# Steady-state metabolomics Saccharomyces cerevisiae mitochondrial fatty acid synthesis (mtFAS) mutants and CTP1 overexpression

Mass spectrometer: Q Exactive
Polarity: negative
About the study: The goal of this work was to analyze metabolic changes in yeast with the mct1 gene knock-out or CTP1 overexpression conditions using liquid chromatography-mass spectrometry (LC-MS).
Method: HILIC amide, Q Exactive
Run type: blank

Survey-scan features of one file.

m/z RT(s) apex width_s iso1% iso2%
200.058 303 4.1e6 2 12 -
141.021 303 3.6e6 2 - -
144.044 303 3.2e6 2 - -
144.021 303 2.9e6 2 - -
185.047 303 2.7e6 2 - -
238.085 303 2.6e6 2 - -
102.010 303 2.4e6 2 - -
212.058 303 2.1e6 2 - -
174.042 303 2.0e6 2 - -
171.031 303 1.9e6 2 - -
156.032 303 1.9e6 1 - -
235.074 303 1.8e6 2 - -
197.058 303 1.8e6 1 - -
198.042 303 1.8e6 2 - -
227.069 303 1.8e6 2 - -
129.034 303 1.8e6 2 - -
187.082 303 1.7e6 2 - -
240.089 303 1.7e6 2 - -
189.042 303 1.5e6 2 - -
167.036 303 1.5e6 2 - -
250.085 303 1.5e6 2 - -
154.041 303 1.4e6 2 - -
209.058 303 1.4e6 1 - -
183.031 303 1.4e6 2 - -
114.010 303 1.3e6 1 - -
226.093 303 1.3e6 2 - -
135.040 303 1.3e6 2 - -
262.084 303 1.2e6 1 - -
175.026 303 1.2e6 2 - -
136.015 303 1.1e6 2 - -
94.005 303 1.1e6 3 - -
108.034 303 1.1e6 2 - -
224.069 303 1.0e6 2 - -
106.045 304 4.9e6 1 - -
121.028 304 4.7e6 2 - -
132.021 304 3.6e6 2 - -
186.042 304 2.8e6 2 - -
77.014 304 2.0e6 2 - -
120.061 304 1.8e6 2 - -
101.000 304 1.5e6 1 - -
137.047 304 1.4e6 2 - -
174.031 304 1.2e6 2 - -
137.060 304 9.4e5 2 - -
82.030 304 4.8e6 2 - -
255.233 304 2.1e6 2 - -
117.021 305 5.9e6 2 - -
144.020 305 3.5e6 2 - -
108.034 305 1.6e6 2 - -
106.004 305 1.6e6 3 - -
170.047 305 5.6e6 1 11 -
141.021 305 4.2e6 1 - -
121.028 305 4.0e6 2 - -
238.085 305 3.0e6 1 - -
118.005 305 2.7e6 1 - -
197.058 305 2.6e6 2 - -
145.016 305 2.4e6 1 - -
186.042 305 2.1e6 2 - -
198.042 305 1.8e6 1 - -
145.040 305 1.5e6 2 - -
209.058 305 1.3e6 1 - -
194.047 305 1.1e6 5 - -
180.032 305 1.0e6 2 - -
169.040 305 1.0e6 1 - -
223.074 305 5.0e6 2 - -
212.058 305 2.8e6 2 - -
208.063 305 2.0e6 1 - -
106.047 305 1.7e6 2 - -
250.085 305 1.6e6 1 - -
213.053 305 1.5e6 1 - -
240.089 305 1.4e6 2 - -
197.047 305 1.2e6 2 - -
292.131 306 1.1e6 4 - -
141.021 307 4.9e6 2 - -
106.005 307 1.8e6 2 - -
168.032 307 1.7e6 3 - -
136.015 307 1.5e6 2 - -
175.026 307 1.4e6 2 - -
108.034 307 1.3e6 3 - -
183.043 307 1.3e6 5 - -
117.021 307 6.5e6 2 - -
119.025 307 6.5e6 5 - -
170.047 307 6.3e6 2 - -
108.021 307 6.3e6 2 - -
161.047 307 6.2e6 5 - -
211.074 307 6.0e6 5 - -
82.041 307 5.4e6 4 - -
82.030 307 5.3e6 2 - -
121.028 307 4.4e6 2 - -
158.036 307 3.9e6 2 - -
144.044 307 3.9e6 2 - -
104.026 307 3.8e6 2 - -
132.021 307 3.5e6 2 - -
124.015 307 3.2e6 2 - -
181.052 307 3.1e6 5 - -
79.030 307 2.9e6 2 - -
102.010 307 2.8e6 2 - -
185.047 307 2.8e6 5 - -
174.042 307 2.6e6 2 - -
144.021 307 2.6e6 2 - -
97.005 307 2.5e6 2 - -
133.016 307 2.5e6 3 - -
186.042 307 2.5e6 2 - -
171.031 307 2.2e6 2 - -
77.014 307 2.2e6 2 - -
156.032 307 2.2e6 3 - -
198.042 307 2.0e6 1 - -
235.074 307 2.0e6 5 - -
119.049 307 1.9e6 2 - -
103.018 307 1.9e6 2 - -
129.034 307 1.7e6 2 - -
123.032 307 1.5e6 2 - -
167.036 307 1.5e6 5 - -
101.000 307 1.5e6 2 - -
103.031 307 1.4e6 2 - -
197.047 307 1.3e6 5 - -
140.026 307 1.3e6 2 - -
183.031 307 1.2e6 6 - -
105.034 307 1.2e6 2 - -
128.026 307 1.1e6 3 - -
106.036 307 9.6e5 1 - -
106.078 307 9.4e5 4 - -
160.071 307 1.6e6 5 - -
228.053 307 9.7e5 2 - -
303.111 308 1.3e6 7 - -
129.034 309 1.7e6 3 - -
106.046 309 1.6e6 3 - -
106.047 309 1.2e6 1 - -
106.045 309 5.5e6 2 - -
82.030 309 4.7e6 2 - -
82.041 309 4.5e6 4 - -
97.005 309 2.6e6 1 - -
146.047 309 2.4e6 5 - -
201.042 309 1.1e6 4 - -
164.066 309 1.0e6 3 - -
291.111 309 2.1e6 4 - -
230.068 309 2.0e6 5 - -
221.058 309 1.6e6 4 - -
226.093 309 1.6e6 2 - -
209.058 309 1.4e6 3 - -
173.058 309 1.2e6 3 - -
277.095 309 1.1e6 3 - -
238.085 310 3.6e6 3 - -
134.047 310 1.3e6 2 - -
264.100 310 3.0e6 5 - -
118.005 310 2.2e6 1 - -
91.033 310 1.0e6 1 - -
82.030 311 3.5e6 2 - -
281.248 311 1.3e6 3 - -
158.047 312 6.4e6 2 - -
182.047 312 5.3e6 2 - -
170.047 312 5.1e6 2 - -
117.021 312 5.0e6 2 - -
141.021 312 4.9e6 2 - -
132.021 312 3.1e6 2 - -
144.020 312 2.7e6 2 - -
102.010 312 2.5e6 1 - -
144.044 312 2.4e6 2 - -
174.042 312 2.4e6 2 - -
162.031 312 2.0e6 2 - -
186.042 312 2.0e6 2 - -
133.016 312 1.8e6 3 - -
103.018 312 1.8e6 1 - -
171.031 312 1.8e6 2 - -
189.042 312 1.7e6 1 - -
214.093 312 1.7e6 2 - -
279.111 312 1.6e6 2 - -
130.029 312 1.6e6 2 - -
168.032 312 1.5e6 2 - -
198.042 312 1.5e6 3 - -
120.061 312 1.3e6 4 - -
94.005 312 1.3e6 1 - -
209.058 312 1.1e6 2 - -
221.058 312 1.1e6 2 - -
82.030 312 5.2e6 2 - -
108.021 312 4.3e6 1 - -
130.046 312 3.4e6 3 - -
106.045 312 3.1e6 2 - -
108.040 312 2.9e6 1 - -
97.005 312 1.9e6 1 - -
129.034 312 1.8e6 3 - -
84.028 312 1.8e6 3 - -
134.040 312 1.6e6 1 - -
106.048 312 1.4e6 2 - -
134.056 312 1.2e6 3 - -
106.038 314 6.0e6 2 - -
82.041 314 5.1e6 3 - -
81.046 314 3.4e6 7 - -
121.028 314 3.2e6 3 - -
97.005 314 2.3e6 1 - -
106.037 314 2.1e6 2 - -
91.033 314 1.8e6 3 - -
124.015 314 1.6e6 1 - -
103.031 314 1.5e6 3 - -
94.030 314 1.5e6 3 - -
147.040 314 1.3e6 3 - -
255.233 315 2.0e6 2 - -
146.056 315 4.5e6 2 - -
146.047 315 3.2e6 2 - -
121.056 315 1.8e6 2 - -
136.015 315 1.7e6 5 - -
